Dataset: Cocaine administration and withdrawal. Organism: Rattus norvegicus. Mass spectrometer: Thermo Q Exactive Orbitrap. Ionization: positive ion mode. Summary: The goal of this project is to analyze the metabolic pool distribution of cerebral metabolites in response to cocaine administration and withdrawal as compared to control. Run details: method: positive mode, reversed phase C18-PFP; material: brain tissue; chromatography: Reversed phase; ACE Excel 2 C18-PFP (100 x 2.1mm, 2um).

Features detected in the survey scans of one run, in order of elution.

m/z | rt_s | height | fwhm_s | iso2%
252.9 | 31 | 3.6e4 | 5 | -
282.8 | 31 | 3.2e4 | 4 | -
231.1 | 31 | 3.1e4 | 4 | -
254.7 | 32 | 6.3e4 | 4 | -
308.3 | 32 | 5.7e4 | 3 | -
252.5 | 32 | 2.8e4 | 3 | -
194.8 | 32 | 9.9e4 | 4 | -
176.9 | 32 | 5.2e4 | 4 | -
254.2 | 32 | 4.1e4 | 4 | -
126.0 | 32 | 3.8e4 | 3 | -
514.2 | 32 | 3.6e4 | 4 | -
423.6 | 32 | 3.6e4 | 3 | -
249.8 | 32 | 3.3e4 | 4 | -
418.2 | 32 | 3.0e4 | 3 | -
516.5 | 32 | 2.9e4 | 4 | -
650.7 | 32 | 2.8e4 | 3 | -
234.0 | 32 | 9.3e4 | 4 | -
161.1 | 32 | 6.9e4 | 4 | -
247.9 | 32 | 5.2e4 | 4 | -
399.8 | 32 | 4.6e4 | 5 | -
466.7 | 32 | 3.6e4 | 2 | -
424.7 | 32 | 3.6e4 | 3 | -
380.8 | 32 | 3.4e4 | 1 | -
348.7 | 32 | 3.4e4 | 4 | -
112.2 | 32 | 3.1e4 | 4 | -
784.1 | 32 | 3.0e4 | 4 | -
430.5 | 32 | 2.9e4 | 3 | -
429.5 | 32 | 2.9e4 | 2 | -
445.9 | 32 | 2.6e4 | 8 | -
217.0 | 33 | 5.9e4 | 5 | -
438.2 | 33 | 5.6e4 | 2 | -
306.5 | 33 | 5.0e4 | 4 | -
305.6 | 33 | 4.5e4 | 3 | -
346.6 | 33 | 3.7e4 | 2 | -
471.8 | 33 | 3.3e4 | 3 | -
543.2 | 33 | 3.3e4 | 3 | -
487.9 | 33 | 3.2e4 | 8 | -
421.6 | 33 | 3.1e4 | 2 | -
542.3 | 33 | 3.0e4 | 2 | -
465.8 | 33 | 2.9e4 | 4 | -
307.6 | 33 | 2.9e4 | 3 | -
86.3 | 33 | 2.9e4 | 3 | -
425.4 | 33 | 2.8e4 | 3 | -
670.5 | 33 | 2.6e4 | 3 | -
400.6 | 33 | 9.4e4 | 3 | -
304.8 | 33 | 9.1e4 | 4 | -
402.5 | 33 | 8.1e4 | 2 | -
251.0 | 33 | 7.9e4 | 5 | -
401.5 | 33 | 6.8e4 | 3 | -
248.8 | 33 | 6.8e4 | 4 | -
265.2 | 33 | 6.7e4 | 3 | -
262.8 | 33 | 5.7e4 | 3 | -
544.1 | 33 | 5.0e4 | 2 | -
638.9 | 33 | 4.9e4 | 3 | -
414.9 | 33 | 4.9e4 | 3 | -
472.7 | 33 | 4.8e4 | 2 | -
615.8 | 33 | 4.5e4 | 2 | -
515.9 | 33 | 4.2e4 | 2 | -
431.5 | 33 | 4.2e4 | 2 | -
422.8 | 33 | 3.9e4 | 5 | -
203.0 | 33 | 3.7e4 | 4 | -
445.1 | 33 | 3.7e4 | 4 | -
286.7 | 33 | 3.6e4 | 4 | -
302.1 | 33 | 3.4e4 | 6 | -
467.5 | 33 | 3.3e4 | 4 | -
252.0 | 33 | 3.2e4 | 4 | -
333.8 | 33 | 3.1e4 | 3 | -
372.9 | 33 | 3.0e4 | 4 | -
651.5 | 33 | 2.9e4 | 2 | -
522.1 | 33 | 2.9e4 | 4 | -
440.1 | 33 | 2.9e4 | 2 | -
529.4 | 33 | 2.8e4 | 3 | -
439.2 | 33 | 2.8e4 | 2 | -
718.5 | 33 | 2.7e4 | 4 | -
515.1 | 33 | 2.7e4 | 3 | -
527.0 | 33 | 2.7e4 | 2 | -
164.2 | 34 | 1.2e5 | 4 | -
304.0 | 34 | 6.3e4 | 3 | -
184.1 | 34 | 5.2e4 | 4 | -
332.7 | 34 | 4.8e4 | 3 | -
486.8 | 34 | 3.8e4 | 3 | -
403.6 | 34 | 3.8e4 | 3 | -
190.2 | 34 | 3.6e4 | 4 | -
404.6 | 34 | 3.5e4 | 2 | -
303.0 | 34 | 3.4e4 | 5 | -
513.1 | 34 | 3.4e4 | 2 | -
483.2 | 34 | 3.3e4 | 4 | -
415.8 | 34 | 3.1e4 | 3 | -
260.9 | 34 | 3.1e4 | 7 | -
444.0 | 34 | 3.0e4 | 3 | -
502.9 | 34 | 3.0e4 | 6 | -
535.5 | 34 | 2.8e4 | 2 | -
586.9 | 34 | 2.7e4 | 3 | -
433.8 | 34 | 2.6e4 | 4 | -
372.1 | 34 | 2.6e4 | 4 | -
301.0 | 34 | 4.5e4 | 2 | -
130.2 | 34 | 3.2e4 | 2 | -
666.0 | 34 | 2.7e4 | 3 | -
215.1 | 35 | 8.6e4 | 2 | -
620.9 | 35 | 3.0e4 | 7 | -
330.0 | 35 | 2.9e4 | 2 | -
624.9 | 35 | 3.1e4 | 2 | -
527.8 | 35 | 3.0e4 | 4 | -
298.3 | 35 | 2.8e4 | 5 | -
754.7 | 35 | 2.7e4 | 3 | -
85.1 | 35 | 8.4e4 | 4 | -
542.5 | 35 | 3.9e4 | 2 | -
678.1 | 35 | 3.8e4 | 2 | -
388.9 | 35 | 3.3e4 | 2 | -
793.0 | 35 | 3.3e4 | 6 | -
760.7 | 35 | 2.7e4 | 2 | -
893.7 | 35 | 2.7e4 | 4 | -
594.8 | 36 | 8.6e4 | 2 | -
714.0 | 36 | 3.7e4 | 5 | -
458.9 | 36 | 3.4e4 | 4 | -
97.2 | 36 | 3.0e4 | 4 | -
920.5 | 36 | 2.9e4 | 5 | -
823.7 | 36 | 2.8e4 | 3 | -
641.8 | 36 | 2.6e4 | 6 | -
730.5 | 36 | 6.4e4 | 3 | -
746.7 | 36 | 5.2e4 | 5 | -
694.8 | 36 | 5.1e4 | 4 | -
292.9 | 36 | 4.4e4 | 2 | -
626.7 | 36 | 3.8e4 | 5 | -
895.4 | 36 | 3.6e4 | 2 | -
599.0 | 36 | 3.4e4 | 5 | -
461.0 | 36 | 2.9e4 | 3 | -
598.0 | 36 | 2.8e4 | 8 | -
484.0 | 36 | 2.6e4 | 5 | -
580.0 | 36 | 2.6e4 | 4 | -
510.7 | 37 | 1.1e5 | 3 | -
562.7 | 37 | 1.1e5 | 2 | -
478.8 | 37 | 9.9e4 | 2 | -
243.0 | 37 | 9.4e4 | 3 | -
662.7 | 37 | 9.1e4 | 2 | -
442.7 | 37 | 8.5e4 | 3 | -
546.6 | 37 | 7.7e4 | 3 | -
646.5 | 37 | 7.7e4 | 3 | -
193.1 | 37 | 7.4e4 | 3 | -
462.8 | 37 | 7.1e4 | 2 | -
109.0 | 37 | 7.0e4 | 3 | -
610.8 | 37 | 7.0e4 | 3 | -
526.7 | 37 | 6.5e4 | 3 | -
223.0 | 37 | 6.3e4 | 7 | -
714.7 | 37 | 6.3e4 | 3 | -
394.8 | 37 | 6.2e4 | 3 | -
866.5 | 37 | 6.1e4 | 3 | -
159.1 | 37 | 6.0e4 | 4 | -
374.9 | 37 | 5.9e4 | 2 | -
814.3 | 37 | 5.5e4 | 3 | -
580.6 | 37 | 5.5e4 | 4 | -
614.6 | 37 | 4.5e4 | 3 | -
782.6 | 37 | 4.4e4 | 3 | -
978.7 | 37 | 4.3e4 | 2 | -
851.1 | 37 | 4.2e4 | 3 | -
733.9 | 37 | 4.2e4 | 3 | -
594.2 | 37 | 4.1e4 | 5 | -
519.8 | 37 | 4.1e4 | 2 | -
857.3 | 37 | 4.1e4 | 3 | -
692.3 | 37 | 4.0e4 | 3 | -
344.8 | 37 | 3.7e4 | 3 | -
284.0 | 37 | 3.6e4 | 2 | -
748.6 | 37 | 3.6e4 | 3 | -
650.5 | 37 | 3.6e4 | 3 | -
906.2 | 37 | 3.5e4 | 4 | -
830.8 | 37 | 3.3e4 | 3 | -
666.5 | 37 | 3.1e4 | 3 | -
853.8 | 37 | 3.0e4 | 4 | -
558.4 | 37 | 2.9e4 | 2 | -
816.6 | 37 | 2.9e4 | 3 | -
352.0 | 37 | 2.8e4 | 2 | -
227.1 | 37 | 2.8e4 | 4 | -
710.5 | 37 | 2.8e4 | 5 | -
854.5 | 37 | 2.7e4 | 4 | -
326.8 | 37 | 1.2e5 | 2 | -
189.3 | 37 | 1.0e5 | 3 | -
171.0 | 37 | 8.7e4 | 4 | -
451.9 | 37 | 7.4e4 | 2 | -
587.8 | 37 | 7.2e4 | 3 | -
603.8 | 37 | 6.3e4 | 2 | -
535.9 | 37 | 6.1e4 | 3 | -
986.9 | 37 | 5.9e4 | 5 | -
678.6 | 37 | 5.9e4 | 3 | -
310.9 | 37 | 5.7e4 | 3 | -
512.7 | 37 | 5.5e4 | 2 | -
671.7 | 37 | 5.4e4 | 3 | -
664.6 | 37 | 5.4e4 | 2 | -
959.4 | 37 | 5.3e4 | 2 | -
648.3 | 37 | 5.2e4 | 2 | -
360.8 | 37 | 5.1e4 | 2 | -
655.9 | 37 | 5.0e4 | 3 | -
750.7 | 37 | 4.9e4 | 2 | -
383.9 | 37 | 4.8e4 | 3 | -
703.5 | 37 | 4.6e4 | 2 | -
970.4 | 37 | 4.3e4 | 4 | -
632.6 | 37 | 4.2e4 | 4 | -
662.2 | 37 | 4.2e4 | 5 | -
604.6 | 37 | 4.2e4 | 4 | -
890.5 | 37 | 4.2e4 | 3 | -
619.7 | 37 | 4.2e4 | 4 | -
530.8 | 37 | 4.1e4 | 3 | -
571.7 | 37 | 4.1e4 | 3 | -
755.8 | 37 | 3.9e4 | 3 | -
687.6 | 37 | 3.8e4 | 3 | -
696.0 | 37 | 3.8e4 | 3 | -
942.7 | 37 | 3.6e4 | 1 | -
782.0 | 37 | 3.5e4 | 4 | -
969.4 | 37 | 3.5e4 | 3 | -
572.9 | 37 | 3.5e4 | 6 | -
735.0 | 37 | 3.5e4 | 3 | -
723.5 | 37 | 3.5e4 | 3 | -
226.2 | 37 | 3.4e4 | 5 | -
613.7 | 37 | 3.4e4 | 5 | -
918.3 | 37 | 3.4e4 | 4 | -
428.7 | 37 | 3.3e4 | 4 | -
625.1 | 37 | 3.3e4 | 3 | -
899.2 | 37 | 3.2e4 | 2 | -
944.7 | 37 | 3.2e4 | 2 | -
749.6 | 37 | 3.1e4 | 6 | -
196.1 | 37 | 2.8e4 | 3 | -
744.7 | 37 | 2.8e4 | 3 | -
878.5 | 37 | 2.8e4 | 6 | -
574.9 | 37 | 2.8e4 | 3 | -
916.3 | 37 | 2.8e4 | 3 | -
990.3 | 37 | 2.8e4 | 5 | -
684.5 | 37 | 2.7e4 | 3 | -
296.8 | 37 | 1.1e5 | 1 | -
232.1 | 37 | 9.1e4 | 2 | -
730.1 | 37 | 7.3e4 | 4 | -
467.9 | 37 | 6.8e4 | 2 | -
809.0 | 37 | 6.6e4 | 2 | -
698.8 | 37 | 6.5e4 | 3 | -
819.3 | 37 | 6.4e4 | 2 | -
919.5 | 37 | 6.3e4 | 2 | -
648.7 | 37 | 6.2e4 | 4 | -
936.5 | 37 | 5.9e4 | 2 | -
496.8 | 37 | 5.9e4 | 3 | -
564.7 | 37 | 5.7e4 | 6 | -
971.5 | 37 | 5.6e4 | 3 | -
600.3 | 37 | 5.6e4 | 1 | -
871.7 | 37 | 5.5e4 | 3 | -
601.4 | 37 | 5.3e4 | 3 | -
879.9 | 37 | 5.3e4 | 3 | -
612.8 | 37 | 5.2e4 | 3 | -
946.7 | 37 | 5.2e4 | 3 | -
544.7 | 37 | 5.1e4 | 3 | -
625.9 | 37 | 5.0e4 | 3 | -
510.3 | 37 | 5.0e4 | 3 | -
656.9 | 37 | 4.9e4 | 4 | -
680.4 | 37 | 4.9e4 | 2 | -
605.6 | 37 | 4.9e4 | 3 | -
704.1 | 37 | 4.9e4 | 5 | -
542.9 | 37 | 4.8e4 | 2 | -
685.4 | 37 | 4.8e4 | 3 | -
839.1 | 37 | 4.8e4 | 4 | -
448.5 | 37 | 4.8e4 | 3 | -
675.8 | 37 | 4.7e4 | 3 | -
965.4 | 37 | 4.7e4 | 3 | -
697.8 | 37 | 4.7e4 | 3 | -
753.5 | 37 | 4.5e4 | 3 | -
716.8 | 37 | 4.5e4 | 3 | -
889.5 | 37 | 4.5e4 | 4 | -
860.6 | 37 | 4.5e4 | 3 | -
504.0 | 37 | 4.4e4 | 2 | -
686.1 | 37 | 4.4e4 | 1 | -
521.8 | 37 | 4.4e4 | 2 | -
737.4 | 37 | 4.4e4 | 3 | -
682.6 | 37 | 4.4e4 | 3 | -
635.7 | 37 | 4.3e4 | 3 | -
914.2 | 37 | 4.3e4 | 1 | -
902.2 | 37 | 4.3e4 | 3 | -
945.5 | 37 | 4.3e4 | 3 | -
710.8 | 37 | 4.3e4 | 5 | -
828.9 | 37 | 4.2e4 | 3 | -
642.8 | 37 | 4.2e4 | 3 | -
556.9 | 37 | 4.2e4 | 7 | -
632.9 | 37 | 4.2e4 | 3 | -
848.5 | 37 | 4.1e4 | 2 | -
464.7 | 37 | 4.0e4 | 3 | -
639.8 | 37 | 4.0e4 | 3 | -
787.5 | 37 | 4.0e4 | 3 | -
554.8 | 37 | 3.9e4 | 3 | -
660.1 | 37 | 3.9e4 | 3 | -
519.2 | 37 | 3.9e4 | 1 | -
991.1 | 37 | 3.9e4 | 4 | -
757.9 | 37 | 3.9e4 | 3 | -
368.0 | 37 | 3.9e4 | 4 | -
803.4 | 37 | 3.9e4 | 3 | -
316.0 | 37 | 3.8e4 | 2 | -
681.4 | 37 | 3.8e4 | 2 | -
712.8 | 37 | 3.8e4 | 3 | -
497.9 | 37 | 3.8e4 | 2 | -
651.8 | 37 | 3.8e4 | 3 | -
688.7 | 37 | 3.7e4 | 5 | -
200.2 | 37 | 3.7e4 | 3 | -
985.9 | 37 | 3.7e4 | 4 | -
621.7 | 37 | 3.7e4 | 4 | -
790.9 | 37 | 3.6e4 | 3 | -
583.1 | 37 | 3.6e4 | 4 | -
565.5 | 37 | 3.6e4 | 3 | -
727.0 | 37 | 3.6e4 | 5 | -
531.9 | 37 | 3.5e4 | 2 | -
707.1 | 37 | 3.5e4 | 3 | -
771.7 | 37 | 3.4e4 | 4 | -
762.9 | 37 | 3.4e4 | 3 | -
583.8 | 37 | 3.4e4 | 2 | -
791.9 | 37 | 3.4e4 | 3 | -
922.6 | 37 | 3.3e4 | 5 | -
865.7 | 37 | 3.3e4 | 3 | -
719.3 | 37 | 3.2e4 | 5 | -
793.5 | 37 | 3.2e4 | 2 | -
576.6 | 37 | 3.2e4 | 3 | -
767.7 | 37 | 3.2e4 | 6 | -
670.8 | 37 | 3.1e4 | 4 | -
607.6 | 37 | 3.1e4 | 4 | -
644.8 | 37 | 3.0e4 | 3 | -
778.7 | 37 | 3.0e4 | 4 | -
702.5 | 37 | 2.9e4 | 4 | -
725.9 | 37 | 2.8e4 | 4 | -
844.7 | 37 | 2.8e4 | 5 | -
933.8 | 37 | 2.7e4 | 5 | -
499.9 | 37 | 2.7e4 | 6 | -
909.3 | 37 | 2.6e4 | 3 | -
280.8 | 38 | 1.0e5 | 2 | -
84.3 | 38 | 9.5e4 | 2 | -
967.9 | 38 | 8.9e4 | 2 | -
799.5 | 38 | 8.1e4 | 3 | -
872.7 | 38 | 8.0e4 | 2 | -
875.2 | 38 | 7.9e4 | 1 | -
820.5 | 38 | 7.8e4 | 3 | -
765.0 | 38 | 7.6e4 | 2 | -
923.8 | 38 | 7.4e4 | 2 | -
925.4 | 38 | 7.3e4 | 3 | -
940.6 | 38 | 7.2e4 | 3 | -
881.9 | 38 | 6.8e4 | 3 | -
939.4 | 38 | 6.8e4 | 1 | -
983.6 | 38 | 6.5e4 | 3 | -
974.2 | 38 | 6.5e4 | 1 | -
927.6 | 38 | 6.5e4 | 1 | -
898.8 | 38 | 6.5e4 | 3 | -
838.6 | 38 | 6.5e4 | 3 | -
591.9 | 38 | 6.4e4 | 3 | -
887.4 | 38 | 6.3e4 | 2 | -
637.0 | 38 | 6.2e4 | 1 | -
996.9 | 38 | 6.1e4 | 4 | -
787.9 | 38 | 6.0e4 | 2 | -
652.7 | 38 | 6.0e4 | 3 | -
739.6 | 38 | 6.0e4 | 3 | -
929.1 | 38 | 6.0e4 | 3 | -
751.8 | 38 | 5.9e4 | 3 | -
880.9 | 38 | 5.8e4 | 2 | -
995.7 | 38 | 5.7e4 | 1 | -
826.5 | 38 | 5.7e4 | 2 | -
950.3 | 38 | 5.5e4 | 3 | -
833.2 | 38 | 5.5e4 | 3 | -
818.6 | 38 | 5.5e4 | 2 | -
904.0 | 38 | 5.5e4 | 2 | -
759.0 | 38 | 5.5e4 | 3 | -
979.7 | 38 | 5.4e4 | 3 | -
976.9 | 38 | 5.4e4 | 2 | -
202.1 | 38 | 5.4e4 | 3 | -
825.5 | 38 | 5.4e4 | 3 | -
893.1 | 38 | 5.3e4 | 2 | -
954.6 | 38 | 5.3e4 | 5 | -
931.1 | 38 | 5.2e4 | 3 | -
831.5 | 38 | 5.1e4 | 4 | -
616.2 | 38 | 5.0e4 | 3 | -
761.4 | 38 | 5.0e4 | 2 | -
801.5 | 38 | 5.0e4 | 3 | -
900.6 | 38 | 5.0e4 | 4 | -
910.8 | 38 | 5.0e4 | 2 | -
659.2 | 38 | 4.9e4 | 3 | -
897.7 | 38 | 4.9e4 | 3 | -
830.3 | 38 | 4.9e4 | 2 | -
999.6 | 38 | 4.9e4 | 2 | -
824.6 | 38 | 4.9e4 | 2 | -
114.2 | 38 | 4.8e4 | 2 | -
886.2 | 38 | 4.7e4 | 2 | -
975.8 | 38 | 4.7e4 | 3 | -
810.8 | 38 | 4.7e4 | 2 | -
100.2 | 38 | 4.7e4 | 2 | -
992.0 | 38 | 4.6e4 | 3 | -
721.2 | 38 | 4.6e4 | 3 | -
562.2 | 38 | 4.6e4 | 2 | -
858.0 | 38 | 4.6e4 | 4 | -
920.9 | 38 | 4.5e4 | 3 | -
811.8 | 38 | 4.4e4 | 2 | -
806.5 | 38 | 4.4e4 | 2 | -
653.7 | 38 | 4.4e4 | 4 | -
861.6 | 38 | 4.3e4 | 2 | -
926.8 | 38 | 4.3e4 | 3 | -
805.4 | 38 | 4.3e4 | 3 | -
815.2 | 38 | 4.2e4 | 3 | -
584.8 | 38 | 4.2e4 | 3 | -
795.2 | 38 | 4.2e4 | 1 | -
869.2 | 38 | 4.2e4 | 4 | -
721.8 | 38 | 4.2e4 | 3 | -
561.0 | 38 | 4.1e4 | 3 | -
953.4 | 38 | 4.1e4 | 3 | -
676.4 | 38 | 4.1e4 | 2 | -
